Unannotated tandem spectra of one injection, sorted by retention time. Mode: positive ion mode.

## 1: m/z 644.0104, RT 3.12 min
mz	172.037	254.087	258.108	269.030	274.900	311.189	323.190	342.255	346.903	352.944	354.048	356.085	389.759	403.062	518.046	583.026	584.048	602.026	603.060	617.958	619.963	644.012
INTENSITY	20	11	15	12	14	12	12	15	11	11	17	14	10	10	11	11	14	100	16	11	10	81

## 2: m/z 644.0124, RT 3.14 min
mz	105.075	133.043	183.107	248.974	351.971	370.879	378.058	391.975	435.973	438.909	517.994	518.021	539.988	540.025	557.979	559.102	601.945	602.019	603.030	621.881	641.988	644.009
INTENSITY	12	11	13	9	11	8	12	9	8	13	18	13	9	8	11	10	10	100	16	11	13	64

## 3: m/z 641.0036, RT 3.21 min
mz	131.947	291.100	377.087	438.667	455.990	467.161	486.910	506.739	514.831	519.969	523.128	524.163	540.016	561.020	579.079	602.026	602.092	603.069	604.026	607.137	639.194	640.998
INTENSITY	6	9	7	6	6	6	8	7	5	8	7	7	16	6	6	100	15	7	4	7	5	40

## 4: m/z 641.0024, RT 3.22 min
mz	253.150	255.038	353.113	356.113	363.204	377.055	393.978	405.151	413.116	478.009	512.818	528.614	545.060	562.012	582.005	584.849	596.240	597.263	601.913	602.026	603.015	638.140
INTENSITY	8	6	6	8	6	6	6	7	6	11	6	8	5	10	8	8	8	6	7	100	38	9

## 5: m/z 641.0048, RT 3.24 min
mz	116.075	171.957	186.020	252.919	267.120	291.229	324.109	401.940	426.662	456.004	515.388	518.003	539.997	556.097	582.020	583.013	601.960	602.023	603.017	603.052	637.961	641.004
INTENSITY	11	16	16	8	11	10	7	13	9	11	20	16	11	7	20	9	23	100	8	8	19	37

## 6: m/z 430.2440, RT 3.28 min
mz	99.044	102.087	110.093	115.036	123.114	124.117	128.108	132.967	133.045	154.887	159.064	161.074	216.054	216.121	217.120	242.137	268.099	306.867	357.107	360.086	371.105	409.129
INTENSITY	8	3	4	15	8	2	3	2	2	2	21	3	4	100	7	6	7	2	2	3	2	2

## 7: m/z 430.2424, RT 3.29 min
mz	102.089	103.081	115.036	123.114	129.110	159.065	161.065	174.074	176.095	185.098	186.099	187.087	216.122	217.072	217.128	239.037	239.112	242.134	268.115	374.178	412.175	430.243
INTENSITY	10	4	10	9	4	29	3	3	3	3	3	4	100	5	14	4	3	5	4	3	3	5

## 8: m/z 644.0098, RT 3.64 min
mz	144.064	265.126	284.842	291.963	367.032	384.973	405.120	417.057	455.998	458.290	475.996	493.973	496.214	518.001	518.045	531.778	537.585	558.998	602.023	603.024	640.007	644.016
INTENSITY	11	16	9	16	15	9	11	11	11	15	17	8	13	18	9	12	14	12	88	45	9	100

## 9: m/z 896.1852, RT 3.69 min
mz	246.998	275.099	275.165	276.161	280.083	281.849	293.170	338.132	343.799	350.043	381.154	413.285	419.748	455.871	496.832	559.165	570.809	573.107	641.209	644.023	645.026	861.101
INTENSITY	10	14	100	11	14	10	10	10	9	13	9	11	8	10	8	10	9	9	9	30	25	11

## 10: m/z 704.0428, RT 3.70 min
mz	152.877	186.111	290.093	298.865	326.783	397.191	410.015	426.143	429.677	532.249	540.754	576.849	584.854	589.222	602.008	602.971	631.068	644.008	659.965	664.382	682.052	697.999
INTENSITY	10	19	14	8	9	11	9	14	8	8	13	7	10	14	22	9	8	100	12	8	9	10

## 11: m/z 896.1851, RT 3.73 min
mz	152.892	250.969	275.161	276.162	277.180	278.156	278.191	322.075	338.100	422.862	441.205	457.200	504.939	559.040	633.207	644.013	645.006	680.163	684.952	748.688	850.106	857.351
INTENSITY	8	6	100	21	33	9	13	7	4	4	7	4	7	6	7	59	12	5	5	5	4	5

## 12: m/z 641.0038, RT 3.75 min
mz	99.044	143.116	311.025	360.232	431.070	446.538	454.856	483.218	488.939	498.014	539.097	573.980	581.074	582.019	595.282	598.210	601.958	602.024	602.133	602.161	604.035	622.026
INTENSITY	10	14	10	9	8	10	10	10	8	9	9	11	11	15	8	10	15	100	11	11	8	8

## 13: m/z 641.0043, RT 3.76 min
mz	154.099	169.135	179.047	246.120	279.066	282.038	327.114	339.776	340.003	373.937	462.158	468.291	496.853	505.220	534.687	548.162	581.995	601.963	602.022	603.029	622.026	641.003
INTENSITY	13	14	12	10	9	10	9	11	12	13	11	11	10	10	18	14	9	12	100	27	9	21

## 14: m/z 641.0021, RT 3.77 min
mz	110.070	288.928	300.096	317.992	369.139	374.942	377.189	386.816	408.998	456.069	461.261	477.991	518.017	541.019	553.423	557.956	564.061	576.160	582.019	602.030	608.248	641.007
INTENSITY	9	8	11	12	8	9	9	9	10	8	8	11	13	10	9	9	8	8	9	100	8	35

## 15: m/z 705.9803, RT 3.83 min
mz	208.885	261.130	366.674	372.959	413.078	421.090	425.862	472.026	498.022	498.081	582.014	602.017	603.028	603.079	615.298	622.020	622.057	622.840	644.010	645.016	645.938	705.980
INTENSITY	11	14	15	13	12	10	13	13	10	15	9	26	9	15	16	22	31	11	100	12	9	37

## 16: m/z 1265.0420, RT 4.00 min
mz	192.062	209.066	241.179	259.090	352.099	369.206	397.118	564.562	580.815	644.006	645.014	646.015	670.959	694.987	702.904	756.220	768.176	807.919	827.154	964.929	1034.540	1034.729
INTENSITY	12	7	8	13	10	9	9	9	11	100	22	19	9	9	8	8	9	10	9	9	8	9

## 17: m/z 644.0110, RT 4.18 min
mz	133.083	161.119	267.054	269.978	282.794	300.982	308.986	309.819	352.027	365.222	371.973	435.991	464.816	499.978	518.002	560.295	583.018	585.009	600.955	602.023	619.954	644.009
INTENSITY	22	12	14	18	17	20	20	18	16	16	13	15	12	13	13	12	12	14	16	86	13	100

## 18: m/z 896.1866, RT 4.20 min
mz	196.855	215.143	244.920	275.161	275.206	276.167	277.168	292.902	302.996	319.002	350.893	400.808	514.569	545.320	614.806	620.159	628.954	632.846	644.018	777.883	832.103	879.405
INTENSITY	8	7	9	100	6	21	9	6	9	10	9	9	7	6	8	9	7	6	14	9	7	7

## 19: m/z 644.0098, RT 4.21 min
mz	206.891	288.931	316.003	325.149	331.951	339.174	406.863	418.308	425.008	457.998	483.224	489.198	503.086	518.019	521.996	581.999	602.021	602.153	603.013	619.960	623.054	644.012
INTENSITY	9	14	8	8	9	9	9	11	14	11	9	9	10	17	10	8	100	10	9	7	9	64

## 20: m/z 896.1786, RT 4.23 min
mz	256.899	272.853	275.158	276.157	289.103	297.976	407.166	552.766	570.863	605.856	618.529	644.015	644.282	665.373	731.044	739.330	754.318	774.846	791.086	791.217	802.867	830.200
INTENSITY	6	7	100	13	12	11	6	6	4	4	12	32	3	4	5	5	10	6	6	4	11	5

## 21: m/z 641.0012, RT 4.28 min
mz	171.085	177.114	231.962	320.872	326.059	375.977	462.950	479.982	495.257	500.948	513.356	518.001	523.279	523.892	532.918	540.025	581.987	582.022	602.028	631.014	639.410	641.005
INTENSITY	25	13	10	11	16	12	12	9	8	10	12	13	8	13	8	14	9	21	100	12	12	31

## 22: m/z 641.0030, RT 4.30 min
mz	216.088	234.910	257.222	296.934	298.000	299.154	303.042	313.207	378.889	401.116	438.894	487.212	521.009	522.174	531.355	541.990	574.172	581.963	597.356	601.935	602.019	603.038
INTENSITY	18	11	18	14	15	14	13	11	12	13	15	11	15	11	11	12	11	11	10	10	100	20

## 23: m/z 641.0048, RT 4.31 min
mz	112.086	164.040	271.096	279.840	300.980	322.774	353.191	370.923	404.854	413.193	421.277	518.011	539.957	566.715	569.229	582.016	602.021	602.084	604.034	637.517	638.996	641.004
INTENSITY	17	13	11	8	12	10	9	8	8	13	14	13	10	16	8	8	100	14	9	15	11	37

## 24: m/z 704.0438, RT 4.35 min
mz	191.062	197.115	251.004	331.033	373.150	374.009	434.965	447.882	476.889	477.989	505.223	508.997	542.785	555.965	602.025	604.990	634.259	643.948	644.010	645.021	659.030	685.964
INTENSITY	9	10	10	6	8	10	11	9	6	12	7	10	10	9	11	11	7	13	100	15	9	7

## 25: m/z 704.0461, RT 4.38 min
mz	143.035	184.073	185.095	186.109	195.080	295.009	374.013	429.129	430.869	442.188	456.881	502.121	512.925	547.231	555.028	561.496	582.035	622.034	644.012	645.019	683.972	686.979
INTENSITY	15	15	15	12	14	12	19	15	15	12	15	12	16	14	19	15	12	12	100	15	13	12

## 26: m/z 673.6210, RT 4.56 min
mz	102.066	124.078	133.086	144.074	165.022	177.110	178.118	185.099	189.039	207.049	212.142	263.146	275.122	285.012	289.182	336.886	348.827	371.229	512.260	541.995	602.021	640.030
INTENSITY	13	20	100	12	11	30	10	10	10	9	14	9	11	9	11	13	9	9	9	10	15	11

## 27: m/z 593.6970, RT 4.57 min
mz	102.072	124.088	131.071	133.084	134.090	144.071	149.095	155.097	168.113	175.095	177.112	178.115	179.026	182.095	193.102	217.114	221.148	240.111	243.130	317.162	437.236	569.313
INTENSITY	11	9	10	65	9	8	9	18	10	14	100	12	10	11	12	11	11	9	8	10	12	10

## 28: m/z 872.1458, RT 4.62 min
mz	142.090	190.848	231.902	233.110	251.124	252.124	256.161	289.114	341.093	353.221	421.170	462.174	550.724	584.908	592.917	594.812	634.853	644.010	645.015	715.948	725.448	734.796
INTENSITY	7	6	4	4	100	12	7	5	4	5	4	5	4	7	4	6	4	37	7	5	5	4

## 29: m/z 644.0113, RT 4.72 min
mz	95.012	119.046	122.041	177.115	199.121	212.057	228.029	239.124	272.933	310.991	332.005	368.182	461.224	524.764	527.075	542.012	553.012	579.829	602.026	603.028	640.368	644.011
INTENSITY	13	14	18	11	15	14	14	17	12	11	12	14	10	12	11	13	12	11	73	22	11	100

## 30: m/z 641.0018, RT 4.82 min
mz	163.038	202.107	310.988	396.999	417.346	455.990	469.020	472.234	501.300	521.212	525.253	551.001	567.156	579.342	602.023	602.240	603.036	605.048	616.313	623.352	639.303	641.006
INTENSITY	9	11	11	12	9	10	11	11	11	11	10	14	14	10	100	13	27	12	10	10	11	14

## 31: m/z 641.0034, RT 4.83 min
mz	129.978	173.131	211.141	241.135	280.232	321.000	392.701	456.001	495.913	513.177	517.998	519.545	528.969	538.021	539.999	553.949	583.114	601.904	602.023	603.016	622.392	638.016
INTENSITY	13	11	8	10	8	12	7	10	9	8	9	8	9	8	9	8	9	11	100	8	8	8

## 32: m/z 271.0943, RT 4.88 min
mz	109.098	128.063	129.069	130.073	154.013	175.978	183.171	186.829	207.114	211.113	214.035	240.149	240.232	240.288	241.237	242.227	248.129	255.245
INTENSITY	8	7	25	7	6	5	10	6	3	8	7	4	100	4	20	8	6	6

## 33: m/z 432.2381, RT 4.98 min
mz	101.058	105.070	105.120	106.073	111.041	121.064	129.051	135.081	136.055	147.055	184.073	189.103	225.155	241.123	250.894	269.131	283.114	328.228	354.872	387.181	387.221	388.193
INTENSITY	8	100	9	25	6	97	17	10	8	18	9	8	6	9	10	6	6	8	6	10	9	9

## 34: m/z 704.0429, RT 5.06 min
mz	159.116	330.965	342.892	358.088	392.190	395.047	448.260	450.129	499.006	509.063	553.020	577.006	583.014	589.294	602.026	615.136	621.991	644.013	645.037	683.151	686.005	702.370
INTENSITY	13	11	11	13	11	14	15	9	12	20	18	17	9	12	14	15	12	100	21	10	11	12

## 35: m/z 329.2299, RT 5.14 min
mz	95.085	138.050	159.054	205.082	209.111	212.063	246.093	299.185	329.233
INTENSITY	11	18	12	9	13	9	5	15	100

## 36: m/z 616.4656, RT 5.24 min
mz	234.999	255.122	264.950	271.121	293.095	302.033	347.661	355.059	367.934	413.284	426.988	442.997	455.967	477.978	479.157	490.872	540.011	549.124	554.368	557.999	558.036	599.372
INTENSITY	22	40	28	40	25	32	41	39	37	40	29	30	33	29	35	33	100	28	26	26	23	24

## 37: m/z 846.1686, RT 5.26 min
mz	165.003	225.143	226.154	246.862	294.064	322.052	368.862	442.839	465.107	493.257	514.289	622.038	634.037	644.013	644.754	645.013	645.994	653.184	656.480	667.030	681.965	699.387
INTENSITY	6	21	5	5	4	5	3	4	4	3	6	6	5	100	4	14	6	6	3	4	4	5

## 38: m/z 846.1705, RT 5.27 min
mz	139.979	187.004	188.918	225.144	256.920	258.938	280.135	282.834	386.983	436.982	437.016	450.502	457.139	514.829	643.668	644.013	645.010	663.948	716.970	741.902	754.856	765.050
INTENSITY	8	8	12	22	8	7	6	7	11	8	6	14	6	7	6	100	20	7	9	7	7	8

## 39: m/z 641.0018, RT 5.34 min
mz	267.085	364.915	374.734	393.389	411.194	417.225	433.005	455.385	455.982	510.968	521.323	531.283	542.739	557.303	560.030	582.009	583.274	592.870	602.021	603.013	615.032	640.994
INTENSITY	17	28	18	35	18	20	33	22	18	20	22	16	27	18	20	16	17	19	100	63	17	80

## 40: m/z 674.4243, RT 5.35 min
mz	108.076	109.037	113.059	158.017	162.914	182.979	186.869	188.021	201.092	204.095	245.084	246.082	274.002	320.145	343.190	461.152	476.219	566.873	583.012	642.035	665.999	672.243
INTENSITY	15	10	10	12	11	10	9	14	18	11	100	31	16	13	11	12	13	9	13	21	10	12

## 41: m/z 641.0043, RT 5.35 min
mz	220.118	224.134	274.971	298.965	315.976	331.944	400.128	423.116	455.991	466.198	519.997	529.171	535.008	536.001	540.770	541.042	582.069	599.052	602.022	607.006	621.275	622.035
INTENSITY	12	9	18	10	11	8	8	11	12	9	15	12	9	10	8	11	10	11	100	11	12	14

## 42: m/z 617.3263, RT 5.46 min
mz	117.066	143.099	167.988	181.096	206.966	240.176	248.979	268.936	279.024	289.930	290.919	333.943	349.975	413.975	435.991	455.981	457.979	475.998	477.989	539.998	558.010	580.429
INTENSITY	15	14	16	17	19	34	18	16	19	17	25	18	13	19	18	69	14	18	75	100	26	15

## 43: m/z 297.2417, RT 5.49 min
mz	127.032	153.967	163.076	169.974	175.073	183.108	214.984	232.964	268.263	269.260	282.271
INTENSITY	10	15	9	8	11	9	7	9	100	7	9

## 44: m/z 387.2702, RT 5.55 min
mz	133.967	151.025	165.981	168.875	178.877	187.919	214.164	274.115	293.174	352.281	370.193	372.297	373.969	387.274
INTENSITY	11	12	10	12	6	11	9	11	7	11	8	8	5	100

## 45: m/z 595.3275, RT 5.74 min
mz	228.171	228.962	254.127	255.108	261.081	279.088	297.155	317.140	318.155	335.153	336.157	337.257	353.161	354.171	358.176	396.194	402.148	404.070	416.245	539.266	561.328	595.328
INTENSITY	7	9	8	7	10	7	6	45	7	100	13	7	22	7	9	7	12	7	7	17	6	14

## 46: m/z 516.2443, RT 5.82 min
mz	104.107	124.997	166.063	184.072	337.274	444.276	455.180	502.331
INTENSITY	15	10	4	100	2	2	3	3

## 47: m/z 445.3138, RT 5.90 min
mz	105.031	141.066	170.133	187.115	257.112	271.866	273.178	321.208	358.029	392.336	419.169	437.988	441.254	445.312
INTENSITY	9	5	4	11	7	6	6	3	2	4	4	6	5	100

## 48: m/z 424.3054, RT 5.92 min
mz	124.040	137.132	142.072	145.024	230.113	241.192	252.921	283.130	288.267	314.204	341.240	361.198	424.310
INTENSITY	38	7	5	7	5	9	8	5	4	3	6	7	100

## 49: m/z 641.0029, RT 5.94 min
mz	159.094	205.955	263.060	311.115	323.162	336.185	353.202	381.943	434.664	441.923	455.246	489.910	500.244	511.024	512.162	518.005	575.145	577.266	581.227	582.241	602.029	603.036
INTENSITY	17	18	28	19	14	21	15	13	20	13	14	13	13	14	17	16	16	14	13	13	100	21

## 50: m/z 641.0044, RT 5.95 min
mz	184.067	230.095	230.161	274.119	287.001	331.967	336.956	339.139	420.221	421.143	471.201	497.997	500.000	517.999	518.733	520.342	582.017	595.306	602.033	603.020	637.270	640.999
INTENSITY	26	18	30	25	21	17	23	22	19	17	22	24	23	16	24	23	27	21	100	34	18	72

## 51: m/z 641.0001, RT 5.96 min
mz	125.091	141.069	143.988	274.115	314.188	339.288	340.247	348.989	349.171	371.129	419.063	431.241	455.981	457.186	498.961	528.737	539.097	561.102	600.986	602.026	622.054	637.371
INTENSITY	52	29	34	33	35	27	34	33	28	33	30	32	37	29	32	30	35	28	28	100	27	30

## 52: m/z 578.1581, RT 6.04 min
mz	104.106	112.993	149.059	158.035	184.070	201.956	207.034	224.090	268.150	277.154	284.177	338.192	393.158	394.310	398.236	431.187	435.031	459.252	478.255	491.737	518.328	519.325
INTENSITY	68	24	19	21	48	22	19	18	19	23	19	19	19	21	21	37	19	100	24	21	49	35

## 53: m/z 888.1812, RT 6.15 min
mz	202.098	267.156	295.166	342.141	346.845	354.120	367.130	423.048	430.273	461.927	467.275	544.352	564.512	565.645	586.917	644.007	658.581	770.340	818.688	828.042	844.442	884.919
INTENSITY	11	100	10	11	11	10	9	11	11	8	8	15	8	13	10	49	11	9	11	8	14	14

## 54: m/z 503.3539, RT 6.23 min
mz	106.039	120.087	168.061	191.037	203.068	225.997	251.214	275.109	284.110	319.129	321.049	334.154	338.228	343.173	397.074	404.123	405.085	415.365	428.292	501.237	503.358
INTENSITY	15	7	9	6	9	8	13	10	12	19	10	8	8	8	7	8	11	11	8	11	100

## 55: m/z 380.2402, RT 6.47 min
mz	97.989	105.068	113.961	155.017	182.073	183.101	222.112	232.072	257.135	265.882	265.950	268.110	269.119	283.042	286.985	299.057	301.120	323.062	337.208	380.245
INTENSITY	21	12	13	15	21	21	9	11	14	9	12	26	8	15	18	8	9	11	13	100

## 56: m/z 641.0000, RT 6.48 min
mz	108.090	125.990	158.112	233.113	235.086	286.949	295.215	320.986	339.191	363.663	463.697	504.352	504.502	541.273	581.230	587.650	599.220	601.945	602.015	603.026	627.459	641.008
INTENSITY	54	39	43	23	40	22	27	25	24	35	35	29	28	23	33	37	21	32	100	23	27	54

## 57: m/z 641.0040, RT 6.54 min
mz	178.885	179.104	197.138	248.035	323.146	328.088	356.108	387.108	432.956	455.349	461.068	469.162	476.277	520.299	524.896	525.127	582.344	589.365	597.959	602.025	603.007	639.405
INTENSITY	23	25	38	29	37	29	26	29	27	23	34	41	25	25	24	45	21	19	20	100	32	55

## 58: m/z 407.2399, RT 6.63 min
mz	134.101	149.091	167.104	170.103	189.039	195.098	213.104	214.121	235.081	240.100	295.123	338.201	347.172	347.208	348.222	349.167	349.224	351.223	369.211	404.285	405.182	407.238
INTENSITY	5	16	28	14	7	6	12	5	17	8	11	6	9	20	8	6	12	7	5	11	7	100

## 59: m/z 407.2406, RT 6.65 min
mz	122.062	133.101	181.099	193.038	199.004	233.192	235.091	254.134	265.048	285.172	295.116	309.186	329.062	347.224	347.257	348.670	390.315	405.290	407.238
INTENSITY	23	13	14	22	10	12	14	15	7	7	41	12	6	17	10	11	9	14	100

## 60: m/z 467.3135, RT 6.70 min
mz	111.043	127.076	133.087	143.086	147.118	231.209	233.138	234.084	245.022	272.930	293.107	311.956	313.267	318.261	319.004	339.164	339.952	340.149	357.170	393.190	411.193	467.310
INTENSITY	6	7	7	8	6	6	5	5	6	7	5	6	11	8	5	6	5	6	5	10	7	100

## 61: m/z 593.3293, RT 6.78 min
mz	107.091	139.112	163.021	178.131	199.039	202.031	217.160	264.052	294.966	318.278	319.181	333.148	340.106	387.272	415.309	417.704	497.110	531.294	547.292	591.026	591.302	593.327
INTENSITY	7	5	10	6	7	9	7	5	6	6	11	5	5	8	5	4	6	8	5	5	7	100

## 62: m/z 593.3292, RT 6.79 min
mz	148.049	212.938	245.093	269.150	273.112	333.263	340.171	365.243	397.143	401.858	420.241	453.346	467.452	478.330	479.264	482.167	489.074	489.147	537.342	546.334	572.061	593.323
INTENSITY	5	5	6	13	7	8	10	5	6	6	6	6	5	4	8	5	8	9	7	5	12	100

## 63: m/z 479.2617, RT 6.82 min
mz	105.071	119.086	156.051	157.062	158.064	174.059	175.073	183.081	184.095	189.051	199.969	205.027	206.036	225.883	317.151	318.160	366.130	367.147	368.146	381.146	477.314	479.256
INTENSITY	11	12	76	51	10	9	11	27	15	34	9	37	12	9	20	100	15	21	13	10	10	59

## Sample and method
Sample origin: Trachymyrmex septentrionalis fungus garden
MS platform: maXis
This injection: material: fungus garden; extract: DCM:MeOH 2:1; method: C18 UHPLC, maXis Q-TOF ESI
Data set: 20180213 NSF FGA metadata MassIVE
